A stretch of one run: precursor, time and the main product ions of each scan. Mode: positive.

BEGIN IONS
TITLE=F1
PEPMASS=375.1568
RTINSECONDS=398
71.0616 71
107.0436 75
108.0840 59
129.0648 66
142.0802 80
147.9395 66
157.1008 63
160.1180 100
170.7980 93
178.1379 57
183.0945 79
251.8400 84
253.1209 71
259.1797 71
263.8307 59
289.1393 70
308.0920 61
334.9754 55
END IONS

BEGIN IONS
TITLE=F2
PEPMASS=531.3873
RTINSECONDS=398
124.8738 7
131.0676 8
132.9841 9
149.1280 11
239.1266 9
242.0719 8
245.0789 9
291.9308 7
307.9800 7
311.2441 7
321.9355 11
340.8181 7
363.2673 8
421.1042 9
463.6933 9
487.3199 9
528.4034 9
531.3811 100
END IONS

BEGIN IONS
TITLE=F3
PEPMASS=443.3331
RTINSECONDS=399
95.0791 7
97.0926 7
105.0737 6
151.1474 7
161.0890 6
165.0719 6
169.0776 6
217.0538 7
235.9791 5
261.1250 5
266.1504 6
362.6871 6
383.3321 9
392.7971 7
404.8647 7
411.2576 7
435.9865 6
443.3303 100
END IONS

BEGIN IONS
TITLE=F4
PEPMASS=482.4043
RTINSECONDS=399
117.0918 75
132.9870 65
148.0992 51
149.0527 53
165.1563 49
217.0567 61
264.1086 75
268.8785 67
275.1154 61
278.8221 51
292.1557 67
324.0424 49
325.3173 58
326.3108 75
420.7979 62
423.3659 67
429.9068 100
435.9657 71
END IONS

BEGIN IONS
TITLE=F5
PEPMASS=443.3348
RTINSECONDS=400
161.1344 3
162.0098 3
190.0897 2
229.9549 2
253.1935 2
261.1198 4
261.1388 2
269.1005 3
272.2112 2
280.0698 2
294.0878 3
309.1617 3
318.2640 2
352.8948 3
361.1838 3
397.3705 3
414.3026 3
443.3308 100
END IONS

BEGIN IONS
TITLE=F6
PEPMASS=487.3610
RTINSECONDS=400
114.0683 7
135.0050 8
245.8647 7
275.0295 7
295.1674 7
299.9881 8
303.2824 7
305.1745 7
325.1254 8
354.9543 7
389.2469 7
439.9561 8
440.9461 7
466.1352 8
472.9280 8
485.1123 8
485.3447 7
487.3551 100
END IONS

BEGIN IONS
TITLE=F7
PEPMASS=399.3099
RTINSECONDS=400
98.9706 14
100.0707 13
102.0958 17
123.1140 17
182.1825 13
218.1225 13
225.8743 15
226.1586 15
232.1119 12
238.9019 14
244.1543 16
296.1183 14
299.1509 14
312.1788 14
347.1935 15
362.9108 20
387.2859 20
399.3054 100
END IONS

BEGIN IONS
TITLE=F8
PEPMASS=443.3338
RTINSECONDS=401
96.0462 8
148.1308 7
158.9038 6
158.9891 6
178.9944 6
185.8954 6
189.1635 7
199.1077 9
246.2365 7
266.0208 7
270.0190 8
271.2436 6
307.8161 10
352.8054 7
390.2768 9
396.3399 8
441.2977 7
443.3346 100
END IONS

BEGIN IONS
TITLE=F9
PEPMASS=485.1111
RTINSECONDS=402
102.0939 36
119.0037 49
161.1321 43
166.1530 44
171.0947 42
179.9063 40
195.0616 33
240.1282 37
309.2040 47
321.3433 71
392.0404 40
401.1690 42
423.2476 45
455.9132 36
482.4729 74
483.3477 34
483.3871 40
485.1173 100
END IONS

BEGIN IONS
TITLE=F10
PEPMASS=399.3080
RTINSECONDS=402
123.1143 12
130.9904 8
131.0360 10
131.9558 9
151.0033 10
153.0870 11
162.8752 12
175.0114 8
177.1460 9
185.1095 9
188.1467 11
192.0352 13
197.8740 10
223.1043 14
286.1622 9
309.2849 9
322.2041 10
399.3051 100
END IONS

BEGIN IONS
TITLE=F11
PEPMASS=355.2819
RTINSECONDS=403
99.0639 22
138.8737 21
141.0802 13
147.1153 13
157.0801 25
171.0611 23
173.0741 13
198.1261 14
199.1191 13
234.1242 16
251.9667 10
259.8214 16
287.1597 11
295.1407 10
314.2190 13
324.3262 14
353.2733 17
355.2787 100
END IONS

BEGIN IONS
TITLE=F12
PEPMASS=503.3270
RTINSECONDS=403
109.1017 5
110.1028 8
111.0785 8
123.1161 11
139.0752 13
149.1305 11
151.1444 12
164.9904 5
167.1433 18
177.1271 5
195.1353 18
196.1406 7
251.1495 14
252.1575 11
264.1771 5
308.2209 100
309.2198 12
441.7499 5
END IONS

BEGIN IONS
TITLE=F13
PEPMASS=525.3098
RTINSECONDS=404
95.0268 11
109.0526 10
123.0458 9
188.1030 8
189.8514 9
193.0764 9
246.0774 10
250.1154 11
262.1042 10
275.1512 8
288.1667 10
302.2059 9
316.1869 9
332.8625 9
340.7562 8
462.1737 9
469.2267 9
525.3039 100
END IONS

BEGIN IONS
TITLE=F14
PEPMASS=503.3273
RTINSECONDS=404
95.0837 9
109.0990 15
113.0800 9
125.0921 12
133.8212 9
139.0768 9
149.1259 9
151.1550 11
152.1555 9
165.0773 9
167.1511 18
168.1470 7
195.1350 18
251.1547 11
258.1620 8
298.0783 8
308.2189 100
309.2247 22
END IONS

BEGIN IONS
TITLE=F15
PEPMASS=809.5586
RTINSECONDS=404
120.9944 11
158.9641 12
190.1395 14
215.1318 10
252.8805 10
269.1564 15
288.1555 10
302.2128 10
308.0643 9
336.8398 13
389.3732 9
485.3543 10
526.4615 9
527.3068 10
599.7941 14
806.7999 9
807.3879 9
809.5532 100
END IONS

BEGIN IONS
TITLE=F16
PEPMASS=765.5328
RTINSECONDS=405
154.9966 9
209.0735 8
220.9392 7
301.1376 9
399.2182 10
470.8145 8
479.1736 9
480.3420 7
494.2302 8
548.3032 9
567.7541 7
591.1389 9
619.3569 7
662.1157 11
685.4156 8
700.9796 9
763.7884 9
765.5315 100
END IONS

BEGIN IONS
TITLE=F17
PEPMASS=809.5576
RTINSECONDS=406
129.9854 28
169.0986 30
252.8742 30
257.1141 40
277.9424 43
298.9277 51
303.1581 27
337.0882 30
409.2788 36
450.3250 26
463.8869 30
501.4424 30
507.1413 31
525.1698 30
565.4326 40
707.8470 33
807.4448 29
809.5540 100
END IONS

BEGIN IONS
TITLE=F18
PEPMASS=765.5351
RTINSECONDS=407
54.0367 7
189.9143 8
229.1529 8
260.1934 7
261.8720 10
343.1188 9
379.2376 6
385.1662 7
485.4021 8
487.7511 7
489.2072 10
546.9009 8
549.7346 8
558.7408 9
565.5032 7
621.6124 7
730.0474 8
765.5354 100
END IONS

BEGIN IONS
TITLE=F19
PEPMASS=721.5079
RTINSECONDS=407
126.0958 5
177.0239 5
181.8980 4
204.1383 5
219.1586 6
257.1011 5
261.2121 4
295.2122 5
388.8076 5
391.6503 4
421.1617 5
494.6548 5
505.4122 4
509.2543 4
525.2716 6
625.6086 6
628.1701 5
721.5034 100
END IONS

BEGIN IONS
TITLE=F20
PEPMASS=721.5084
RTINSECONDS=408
162.0047 5
221.9428 5
267.1676 6
329.8112 5
353.1415 6
367.3224 7
374.2942 6
410.4667 6
447.9072 7
466.1651 6
466.7411 6
525.2861 11
535.5878 6
537.4181 5
656.2886 7
718.4496 6
719.4957 8
721.5039 100
END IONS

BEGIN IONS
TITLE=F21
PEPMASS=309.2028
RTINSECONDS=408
133.1012 25
159.0818 31
165.8015 44
176.0611 29
184.8789 26
194.1173 53
200.8553 28
210.1325 100
219.8631 27
240.1248 36
250.1212 40
251.1548 35
262.1197 26
267.1644 45
269.0906 28
277.1991 27
285.1718 42
295.1229 33
END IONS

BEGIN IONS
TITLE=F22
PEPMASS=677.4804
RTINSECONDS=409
76.0281 4
128.9524 4
155.0483 4
190.8918 4
273.1808 4
309.2176 4
367.1469 4
439.2048 4
537.3904 4
542.0793 4
552.2615 4
587.3787 4
620.1584 4
632.4669 4
654.0062 4
655.4730 5
675.6245 4
677.4803 100
END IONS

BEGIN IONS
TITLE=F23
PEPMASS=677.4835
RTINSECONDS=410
163.1164 4
175.1302 3
184.8872 3
206.9633 4
226.9496 4
315.1259 4
374.2983 3
377.1649 3
386.2292 3
431.1955 3
431.2245 3
481.2681 5
488.1553 3
580.7219 3
607.3483 3
618.1036 4
621.5029 3
677.4766 100
END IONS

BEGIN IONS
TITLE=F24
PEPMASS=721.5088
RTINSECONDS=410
102.0898 52
187.9117 45
211.0519 41
225.1272 47
330.9330 46
367.1968 58
368.3611 44
382.8219 55
453.7820 54
520.9448 44
551.6120 48
559.2723 45
587.5384 45
625.8074 43
630.0620 47
663.6574 47
685.4461 47
721.5172 100
END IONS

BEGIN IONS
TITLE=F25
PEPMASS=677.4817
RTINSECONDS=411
149.0673 7
195.0642 6
284.8097 7
331.0886 6
334.2251 7
376.3458 6
426.8090 7
445.2659 7
490.2242 7
496.2050 7
511.2502 6
564.3956 7
620.3917 6
622.1330 6
659.5512 7
673.5645 7
675.3840 9
677.4764 100
END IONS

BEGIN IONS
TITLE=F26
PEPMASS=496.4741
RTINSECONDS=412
107.0209 27
151.1474 31
184.8815 28
232.0907 25
240.0725 25
249.1370 29
335.1355 28
339.3239 42
340.3243 25
341.3327 24
356.3469 32
357.3584 26
396.3756 100
397.3882 31
398.3710 33
477.4448 25
479.2644 25
496.4780 27
END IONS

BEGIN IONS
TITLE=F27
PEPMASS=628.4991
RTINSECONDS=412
111.0465 55
133.0803 100
134.0951 64
135.0070 46
237.1087 54
242.9274 47
247.8913 57
295.9340 53
340.3626 52
350.2600 45
353.2277 44
370.1662 44
394.8392 52
416.2537 54
437.2384 44
479.8136 51
491.9180 47
625.2696 45
END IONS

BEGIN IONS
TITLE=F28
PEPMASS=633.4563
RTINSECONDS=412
132.9910 3
134.0859 3
185.1037 3
343.8306 3
345.1827 3
346.3115 3
395.2705 3
414.2542 3
437.8463 3
459.2381 3
462.8794 3
537.7692 3
552.4818 3
586.4581 3
590.2964 4
630.3766 3
630.7365 3
633.4536 100
END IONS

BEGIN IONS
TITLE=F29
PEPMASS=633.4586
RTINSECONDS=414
84.8984 26
163.1037 24
177.1219 23
287.1661 21
301.1405 24
313.1962 24
321.0222 22
344.2516 28
363.1690 22
392.1940 32
398.7845 21
406.3402 26
442.3268 32
457.0570 26
487.7993 33
558.9242 26
614.3783 23
633.4543 100
END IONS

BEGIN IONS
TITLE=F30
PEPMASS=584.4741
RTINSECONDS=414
95.0830 22
124.1173 24
128.1041 24
133.0839 44
151.1475 20
164.1400 25
175.1012 23
175.9979 21
217.1331 24
244.0053 19
264.1703 22
269.9568 19
285.7378 23
312.1896 24
368.3506 100
369.3564 42
396.0902 23
478.9990 26
END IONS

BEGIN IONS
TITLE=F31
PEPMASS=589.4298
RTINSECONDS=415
185.1199 7
249.1213 11
250.1637 8
251.1202 10
256.2654 7
273.0461 9
278.1943 10
293.2386 9
318.1931 8
325.1685 7
473.0233 8
475.2857 8
503.3779 11
525.4199 9
541.8386 9
582.3344 9
587.4128 9
589.4232 100
END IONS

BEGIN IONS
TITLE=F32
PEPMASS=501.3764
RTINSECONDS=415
111.1158 8
129.0497 9
131.1611 10
157.1073 8
220.9300 8
244.1637 8
350.2377 9
357.2568 9
381.1801 9
390.9295 8
432.0431 9
446.7455 9
461.2877 9
462.4854 10
482.4200 9
498.7976 12
499.2734 10
501.3713 100
END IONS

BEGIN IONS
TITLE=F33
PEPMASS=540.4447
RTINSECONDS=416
133.0841 100
159.1195 48
177.1165 53
191.1395 48
206.8716 42
245.1163 51
285.0146 45
294.7880 43
295.8484 41
340.2158 43
351.8151 42
383.0438 75
418.0953 44
426.2828 48
433.3349 39
452.1678 40
497.4206 51
537.3215 57
END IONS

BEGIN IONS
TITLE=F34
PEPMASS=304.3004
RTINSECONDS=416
65.9827 100
91.0517 75
142.8253 56
143.0847 51
149.0843 69
165.0949 82
183.0567 65
185.0441 55
203.0901 58
212.2433 84
244.0859 69
249.1362 67
255.1483 85
273.8129 75
277.1429 44
288.1618 60
304.3045 64
END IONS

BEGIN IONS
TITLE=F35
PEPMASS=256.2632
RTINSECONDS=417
98.9588 20
102.0892 36
103.0979 22
109.1086 17
130.1191 19
131.1200 20
142.0794 24
143.0800 17
156.0786 18
165.0680 22
169.0828 18
171.1054 25
185.1184 18
203.0958 17
212.1437 18
242.0968 19
247.1367 17
256.2608 100
END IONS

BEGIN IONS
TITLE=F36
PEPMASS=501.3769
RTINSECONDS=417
152.9907 4
171.1180 4
184.0248 4
193.1591 3
228.0994 3
238.1059 4
255.2045 5
305.1572 6
306.1566 3
308.2161 4
358.7934 4
390.9768 3
407.8781 3
463.5267 3
480.3894 3
486.1476 4
488.9515 3
501.3732 100
END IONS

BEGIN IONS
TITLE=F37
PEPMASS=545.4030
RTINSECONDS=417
102.0878 5
107.0847 4
133.0645 6
184.1139 5
260.8132 5
283.8566 4
307.3028 5
331.7264 5
339.1447 6
349.1695 5
356.3244 6
365.6956 6
372.3139 5
384.7676 5
465.2290 5
503.2976 5
524.4988 5
545.3953 100
END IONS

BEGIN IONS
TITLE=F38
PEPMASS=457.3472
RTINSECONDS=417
81.0781 8
109.1065 10
134.0721 8
134.1043 8
147.0354 7
149.1305 8
160.1078 8
185.8871 7
211.1274 10
217.0948 10
220.9359 10
231.9419 8
319.0956 7
326.2426 7
326.3181 8
452.3626 7
455.7726 7
457.3485 100
END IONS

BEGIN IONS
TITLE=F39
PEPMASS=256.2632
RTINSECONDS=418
80.0313 40
97.1024 46
116.1066 47
116.9670 41
117.0553 41
120.0852 43
121.0928 39
149.0478 44
158.0943 43
171.0998 46
178.0767 46
182.0990 39
184.1099 75
185.0712 39
192.9545 40
196.1081 100
197.0988 49
240.1681 48
END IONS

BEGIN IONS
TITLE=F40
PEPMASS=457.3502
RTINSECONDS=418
83.9875 7
105.0716 6
121.0227 7
141.1462 6
177.1668 6
180.0717 7
184.1355 6
257.0531 7
260.9546 6
295.2085 7
313.1996 7
317.7246 6
372.1257 6
385.0800 7
403.9162 6
403.9802 7
440.3738 7
457.3474 100
END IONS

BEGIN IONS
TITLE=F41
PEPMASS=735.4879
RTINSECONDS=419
216.9101 27
226.9585 34
235.0741 40
283.2231 29
325.8831 26
331.2263 29
396.1970 33
477.4231 24
497.2741 24
505.1121 27
539.4136 31
606.4165 27
633.3535 28
680.4369 26
718.1519 34
729.9662 28
732.9754 26
735.4833 100
END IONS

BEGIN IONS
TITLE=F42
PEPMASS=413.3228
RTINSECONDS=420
45.0207 7
137.1314 6
138.9813 7
157.0848 6
167.9278 6
175.1116 6
200.0497 8
217.0974 6
232.1756 6
241.0788 6
259.2307 7
282.1788 7
305.1814 7
312.2034 6
341.1745 6
351.1657 8
370.1891 6
413.3185 100
END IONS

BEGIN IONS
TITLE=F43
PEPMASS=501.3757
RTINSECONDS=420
119.0860 37
131.9601 31
149.1304 27
173.1286 31
190.1501 32
193.1519 27
202.1607 35
208.1081 33
236.1350 28
238.1334 28
264.2250 31
278.1344 28
308.2217 100
309.2269 46
334.2370 31
416.2454 28
423.2552 31
458.3182 40
END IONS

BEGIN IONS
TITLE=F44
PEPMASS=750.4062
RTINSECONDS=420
120.9854 25
129.9851 33
133.0851 26
181.0827 25
207.2410 31
215.1693 27
283.9537 27
419.2396 30
439.1381 29
572.2246 27
655.3151 26
693.3727 57
694.3436 35
709.2551 26
709.3787 100
710.3805 50
711.3781 30
712.3980 48
END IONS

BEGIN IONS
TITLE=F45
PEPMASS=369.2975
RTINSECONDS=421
115.9596 42
121.0950 42
124.1143 35
133.0921 47
161.1371 42
167.0959 43
171.0947 45
173.0764 44
182.0967 36
184.1005 31
185.1417 44
207.0492 33
224.1398 45
309.2039 39
321.2575 32
346.8119 40
367.2274 46
369.2962 100
END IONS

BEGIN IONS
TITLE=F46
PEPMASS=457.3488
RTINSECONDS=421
133.0600 14
136.0802 15
213.9741 22
236.8576 13
246.0959 13
263.1296 13
295.8074 14
300.6920 28
315.2991 13
334.1016 18
337.2158 13
338.2437 15
354.3286 14
374.8570 18
437.2844 14
455.1951 13
455.3310 17
457.3490 100
END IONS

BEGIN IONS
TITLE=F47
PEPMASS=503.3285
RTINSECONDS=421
122.0937 34
135.1135 28
143.1015 27
151.1573 41
154.1229 28
184.8899 40
200.1425 32
242.8345 27
269.0713 25
305.2443 25
308.2276 27
330.3033 26
331.1866 31
457.3325 27
458.3095 27
465.3709 29
483.4657 34
501.3676 100
END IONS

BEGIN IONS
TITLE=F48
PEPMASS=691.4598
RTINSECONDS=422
135.0025 28
135.0441 19
162.0657 25
189.0129 16
199.1273 16
262.0137 21
262.9101 22
265.9298 16
340.2857 21
360.9647 16
369.3436 21
383.2388 20
384.0497 21
444.7790 16
619.3464 21
670.5102 25
688.1483 18
691.4572 100
END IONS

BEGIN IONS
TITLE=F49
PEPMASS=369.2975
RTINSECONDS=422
70.1034 15
119.0818 21
122.9728 16
123.1185 25
128.0613 17
135.1135 18
186.0854 19
196.0999 22
198.0530 19
210.1367 26
238.1214 19
306.1491 17
311.1706 25
324.3150 18
333.8470 17
353.9316 18
367.2733 21
369.2955 100
END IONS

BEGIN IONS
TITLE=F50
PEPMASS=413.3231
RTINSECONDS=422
119.0840 16
120.9615 14
123.1185 15
142.0605 20
166.0837 20
177.1617 17
238.1244 18
263.1329 17
270.1400 22
270.3199 23
282.0421 15
343.7053 15
366.4231 19
367.2961 15
397.4343 19
398.6653 15
399.9659 25
413.3212 100
END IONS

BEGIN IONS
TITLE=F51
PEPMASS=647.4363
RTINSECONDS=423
122.0937 17
123.0103 17
148.1187 14
228.9360 14
239.0775 20
267.0118 14
306.8948 19
347.1753 17
360.9458 16
363.1955 16
376.3151 14
384.9943 14
397.2914 14
443.2860 18
531.4370 16
553.9849 19
602.4776 19
647.4420 100
END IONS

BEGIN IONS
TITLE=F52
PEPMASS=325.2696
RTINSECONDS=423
131.9625 39
150.8564 48
155.0286 33
162.0936 45
185.1138 100
186.1261 39
198.1213 46
199.1385 37
212.1322 33
226.1617 51
230.8524 37
245.9708 68
264.1412 51
277.1298 53
278.1911 54
290.8849 37
310.1707 53
323.2370 45
END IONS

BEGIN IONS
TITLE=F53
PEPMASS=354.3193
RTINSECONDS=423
117.0661 40
146.0812 56
189.1306 42
195.1255 65
199.9539 33
202.1864 27
213.1626 46
248.1548 37
257.1234 40
261.8108 12
278.0882 24
284.2928 43
292.0198 39
292.7958 46
338.2108 52
339.2585 27
354.3174 100
END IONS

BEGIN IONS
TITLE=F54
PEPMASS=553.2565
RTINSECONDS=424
175.0328 8
175.1510 9
184.8910 8
242.1867 8
274.2226 13
313.1747 19
314.1821 10
315.3098 7
404.8130 8
419.1839 11
420.1894 9
426.0530 8
489.2820 8
524.8182 9
533.1177 9
551.3601 17
551.6356 8
553.2536 100
END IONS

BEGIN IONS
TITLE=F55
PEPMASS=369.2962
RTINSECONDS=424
86.9557 36
102.0919 24
105.0717 29
115.9618 24
121.0994 30
161.1322 34
184.1113 20
241.0791 20
252.0928 23
267.1126 22
283.0257 24
283.2568 29
288.0234 22
301.1339 22
303.2030 21
350.2938 23
357.9523 27
369.2987 100
END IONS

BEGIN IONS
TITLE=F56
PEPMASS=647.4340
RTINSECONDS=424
138.1357 19
154.9692 16
205.1405 12
214.9536 13
219.1733 13
224.1666 14
290.1352 14
291.1124 19
343.2220 14
347.1641 17
367.1245 14
376.2418 14
397.8272 15
598.6826 18
603.4355 14
604.3746 12
645.3671 35
647.4294 100
END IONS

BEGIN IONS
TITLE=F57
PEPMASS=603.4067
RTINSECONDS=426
139.1717 17
176.1539 18
184.8874 15
267.1715 17
269.1271 16
295.1680 18
304.0322 16
326.1820 20
339.1672 26
339.6879 21
353.8196 19
463.1799 25
470.2835 19
520.3416 18
584.7828 17
600.2817 21
601.4527 16
603.4088 100
END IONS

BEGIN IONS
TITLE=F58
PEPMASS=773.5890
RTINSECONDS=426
158.9692 34
178.9972 31
184.8847 32
205.0238 39
219.1783 100
226.9499 38
274.2120 35
313.0275 31
329.1544 37
365.8789 30
533.7711 30
553.3672 32
675.3955 31
703.9498 34
770.5033 34
771.5810 43
771.9736 37
773.5796 99
END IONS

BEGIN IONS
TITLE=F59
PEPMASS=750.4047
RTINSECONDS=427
128.9550 11
209.1341 12
226.9680 12
294.1705 12
313.1721 14
360.3227 14
370.8989 12
408.0398 12
409.2348 13
462.1441 15
631.4478 11
655.3192 12
693.3572 26
695.3426 12
709.3835 100
710.3729 35
711.3762 40
712.3857 17
END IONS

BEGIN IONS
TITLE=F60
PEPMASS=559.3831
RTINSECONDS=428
107.0849 12
119.0407 15
142.9422 14
160.9933 12
162.9362 14
179.1118 15
181.1581 14
187.8847 12
203.1103 12
263.0069 12
367.1707 12
473.2844 12
475.3116 13
487.0309 12
488.2836 17
521.3898 12
557.4596 12
559.3793 100
END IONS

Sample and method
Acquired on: maXis
This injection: run type: standard; dose: 10 µM; extract: methanol
Dataset: NIH Pharmacologically Active Library
